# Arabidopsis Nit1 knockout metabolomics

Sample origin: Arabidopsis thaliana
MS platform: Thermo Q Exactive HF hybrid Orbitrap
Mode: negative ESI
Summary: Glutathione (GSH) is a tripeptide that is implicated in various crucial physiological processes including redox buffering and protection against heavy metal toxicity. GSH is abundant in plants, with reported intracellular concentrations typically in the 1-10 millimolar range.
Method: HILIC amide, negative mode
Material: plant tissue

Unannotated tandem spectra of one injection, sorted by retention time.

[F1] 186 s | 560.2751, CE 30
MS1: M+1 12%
m/z	INTENSITY
61.987	100
228.083	13

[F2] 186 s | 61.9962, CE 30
m/z	INTENSITY
61.987	100

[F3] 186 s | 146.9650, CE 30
m/z	INTENSITY
61.987	100

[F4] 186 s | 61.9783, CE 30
m/z	INTENSITY
61.987	100

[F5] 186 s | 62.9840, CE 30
m/z	INTENSITY
62.984	100
62.991	31

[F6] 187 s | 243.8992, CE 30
m/z	INTENSITY
61.987	100
151.913	2
197.906	42
243.899	44

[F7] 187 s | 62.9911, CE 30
m/z	INTENSITY
62.984	100
62.991	30

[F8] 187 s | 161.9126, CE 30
m/z	INTENSITY
61.987	7
115.920	100
161.913	31

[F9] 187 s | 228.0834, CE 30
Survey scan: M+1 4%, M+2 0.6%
m/z	INTENSITY
61.987	100

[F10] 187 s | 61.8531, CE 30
m/z	INTENSITY
61.987	100

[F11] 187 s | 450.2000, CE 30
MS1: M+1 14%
m/z	INTENSITY
61.987	100
63.991	4

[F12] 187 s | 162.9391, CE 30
m/z	INTENSITY
61.987	100
116.920	16

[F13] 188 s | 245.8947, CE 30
m/z	INTENSITY
61.987	100
153.908	2
199.901	42
245.895	38

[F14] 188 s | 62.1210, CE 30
m/z	INTENSITY
61.987	100

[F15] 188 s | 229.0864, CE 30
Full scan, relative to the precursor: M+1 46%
m/z	INTENSITY
61.987	100
62.984	5

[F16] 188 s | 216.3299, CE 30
m/z	INTENSITY
50.642	42
57.183	48
124.890	69
126.682	55
164.845	52
188.721	53
188.894	100

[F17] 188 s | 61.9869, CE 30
m/z	INTENSITY
61.987	100

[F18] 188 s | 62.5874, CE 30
m/z	INTENSITY
61.987	100
62.984	3
62.991	1

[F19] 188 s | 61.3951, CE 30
m/z	INTENSITY
61.393	90
61.397	100
61.421	51
61.854	39

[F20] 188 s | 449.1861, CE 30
m/z	INTENSITY
61.987	100

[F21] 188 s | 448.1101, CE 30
m/z	INTENSITY
61.987	100

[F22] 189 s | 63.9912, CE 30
m/z	INTENSITY
63.991	100

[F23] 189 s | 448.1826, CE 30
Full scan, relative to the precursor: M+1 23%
m/z	INTENSITY
61.987	100

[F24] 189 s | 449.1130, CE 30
m/z	INTENSITY
61.987	100

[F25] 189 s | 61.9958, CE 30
m/z	INTENSITY
61.987	100

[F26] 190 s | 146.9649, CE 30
m/z	INTENSITY
61.987	100

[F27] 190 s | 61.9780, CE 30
m/z	INTENSITY
61.987	100

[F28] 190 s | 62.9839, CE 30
m/z	INTENSITY
62.984	100
62.991	31

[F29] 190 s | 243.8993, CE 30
m/z	INTENSITY
61.987	100
151.913	3
197.906	43
243.899	36

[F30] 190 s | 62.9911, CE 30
m/z	INTENSITY
62.984	100
62.991	30

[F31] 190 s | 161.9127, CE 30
m/z	INTENSITY
61.987	7
115.920	100
161.913	28

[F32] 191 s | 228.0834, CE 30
m/z	INTENSITY
61.987	100

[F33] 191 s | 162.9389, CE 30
m/z	INTENSITY
61.987	100
116.920	8

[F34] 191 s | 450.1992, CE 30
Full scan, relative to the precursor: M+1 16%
m/z	INTENSITY
61.987	100
63.991	5

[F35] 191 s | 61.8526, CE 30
m/z	INTENSITY
61.987	100

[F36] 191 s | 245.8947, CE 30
m/z	INTENSITY
61.987	100
199.901	40
245.895	33

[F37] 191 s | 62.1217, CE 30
m/z	INTENSITY
61.987	100

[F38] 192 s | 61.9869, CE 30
m/z	INTENSITY
61.987	100

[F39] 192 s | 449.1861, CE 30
m/z	INTENSITY
61.987	100
62.984	2

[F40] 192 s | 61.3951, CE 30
m/z	INTENSITY
61.392	15
61.396	39
61.420	9
61.580	17
61.590	7
61.853	100

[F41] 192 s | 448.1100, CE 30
m/z	INTENSITY
61.987	100

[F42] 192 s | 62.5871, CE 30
m/z	INTENSITY
61.987	100
62.984	3
62.991	1

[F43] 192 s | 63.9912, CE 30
m/z	INTENSITY
63.991	100

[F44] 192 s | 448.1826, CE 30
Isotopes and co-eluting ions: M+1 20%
m/z	INTENSITY
61.987	100

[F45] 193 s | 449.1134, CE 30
m/z	INTENSITY
61.987	100

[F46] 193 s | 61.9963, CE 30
m/z	INTENSITY
61.987	100

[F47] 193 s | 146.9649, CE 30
m/z	INTENSITY
61.987	100

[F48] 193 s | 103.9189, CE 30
m/z	INTENSITY
101.058	1
103.919	100

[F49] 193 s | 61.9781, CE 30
m/z	INTENSITY
61.987	100

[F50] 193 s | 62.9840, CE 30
m/z	INTENSITY
62.984	100
62.991	30

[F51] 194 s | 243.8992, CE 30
m/z	INTENSITY
61.987	100
151.913	2
197.906	42
243.899	43

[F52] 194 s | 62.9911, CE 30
m/z	INTENSITY
62.984	100
62.991	30

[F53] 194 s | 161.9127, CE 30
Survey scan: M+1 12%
m/z	INTENSITY
61.987	6
115.920	100
161.913	27

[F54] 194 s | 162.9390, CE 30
m/z	INTENSITY
61.987	100
116.920	8

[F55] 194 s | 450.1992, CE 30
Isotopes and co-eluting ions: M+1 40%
m/z	INTENSITY
61.987	100
63.991	5

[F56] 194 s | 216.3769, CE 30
m/z	INTENSITY
124.890	61
177.994	30
188.893	100

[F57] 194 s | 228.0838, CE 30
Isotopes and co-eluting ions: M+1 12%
m/z	INTENSITY
61.987	100

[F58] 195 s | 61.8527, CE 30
m/z	INTENSITY
61.987	100

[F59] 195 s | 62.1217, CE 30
m/z	INTENSITY
61.987	100

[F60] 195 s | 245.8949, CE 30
m/z	INTENSITY
61.987	100
199.901	44
245.895	48

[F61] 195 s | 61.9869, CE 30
m/z	INTENSITY
61.987	100

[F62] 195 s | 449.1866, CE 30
m/z	INTENSITY
61.987	100

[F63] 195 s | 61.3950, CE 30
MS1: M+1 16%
m/z	INTENSITY
61.395	92
61.578	26
61.590	20
61.853	100

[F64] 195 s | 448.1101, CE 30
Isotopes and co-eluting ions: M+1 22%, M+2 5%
m/z	INTENSITY
61.987	100

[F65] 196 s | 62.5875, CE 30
m/z	INTENSITY
61.987	100
62.984	3
62.991	1

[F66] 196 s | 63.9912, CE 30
m/z	INTENSITY
63.991	100

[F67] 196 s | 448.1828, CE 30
m/z	INTENSITY
61.987	100

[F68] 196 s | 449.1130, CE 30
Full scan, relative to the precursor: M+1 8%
m/z	INTENSITY
61.987	100

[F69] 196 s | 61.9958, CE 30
m/z	INTENSITY
61.987	100

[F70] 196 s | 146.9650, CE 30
m/z	INTENSITY
61.987	100

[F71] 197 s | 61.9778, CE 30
m/z	INTENSITY
61.987	100

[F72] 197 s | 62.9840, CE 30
m/z	INTENSITY
62.984	100
62.991	31

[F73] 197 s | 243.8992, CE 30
m/z	INTENSITY
61.987	100
151.913	2
197.906	43
243.899	45

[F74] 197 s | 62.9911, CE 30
m/z	INTENSITY
62.984	100
62.991	30

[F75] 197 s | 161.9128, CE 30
m/z	INTENSITY
61.987	6
115.920	100
161.913	30

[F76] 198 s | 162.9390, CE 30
m/z	INTENSITY
61.987	100
116.920	5

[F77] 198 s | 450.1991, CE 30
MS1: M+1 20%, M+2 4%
m/z	INTENSITY
61.987	100
63.991	4

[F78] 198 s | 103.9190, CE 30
m/z	INTENSITY
103.898	1
103.919	100

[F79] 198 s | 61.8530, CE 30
m/z	INTENSITY
61.987	100

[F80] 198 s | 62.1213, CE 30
m/z	INTENSITY
61.987	100

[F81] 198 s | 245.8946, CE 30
m/z	INTENSITY
61.987	100
199.901	41
245.895	43

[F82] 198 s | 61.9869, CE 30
m/z	INTENSITY
61.987	100

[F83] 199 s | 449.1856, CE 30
m/z	INTENSITY
61.987	100
62.984	2

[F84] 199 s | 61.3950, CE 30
m/z	INTENSITY
61.395	67
61.578	19
61.852	100
61.856	20

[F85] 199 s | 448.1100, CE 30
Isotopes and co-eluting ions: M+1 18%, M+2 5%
m/z	INTENSITY
61.987	100

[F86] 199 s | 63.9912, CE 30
m/z	INTENSITY
63.991	100

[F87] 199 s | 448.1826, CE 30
m/z	INTENSITY
61.987	100

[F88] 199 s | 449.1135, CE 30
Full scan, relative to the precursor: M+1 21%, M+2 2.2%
m/z	INTENSITY
61.987	100

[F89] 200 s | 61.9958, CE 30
m/z	INTENSITY
61.987	100

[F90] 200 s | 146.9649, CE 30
m/z	INTENSITY
61.987	100

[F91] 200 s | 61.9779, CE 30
m/z	INTENSITY
61.987	100

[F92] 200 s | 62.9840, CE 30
m/z	INTENSITY
62.984	100
62.991	31

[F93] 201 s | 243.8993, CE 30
m/z	INTENSITY
61.987	100
151.913	2
197.906	44
243.899	47

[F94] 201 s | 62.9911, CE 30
m/z	INTENSITY
62.984	100
62.991	30

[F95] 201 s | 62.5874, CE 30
m/z	INTENSITY
61.987	100
62.984	3
62.991	1

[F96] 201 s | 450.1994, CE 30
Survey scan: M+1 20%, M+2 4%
m/z	INTENSITY
61.987	100
63.991	7

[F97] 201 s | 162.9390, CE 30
m/z	INTENSITY
61.987	100
116.920	6

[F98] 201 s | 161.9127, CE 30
m/z	INTENSITY
61.987	6
115.920	100
161.913	31

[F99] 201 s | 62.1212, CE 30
m/z	INTENSITY
61.987	100

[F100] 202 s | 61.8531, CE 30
m/z	INTENSITY
61.987	100
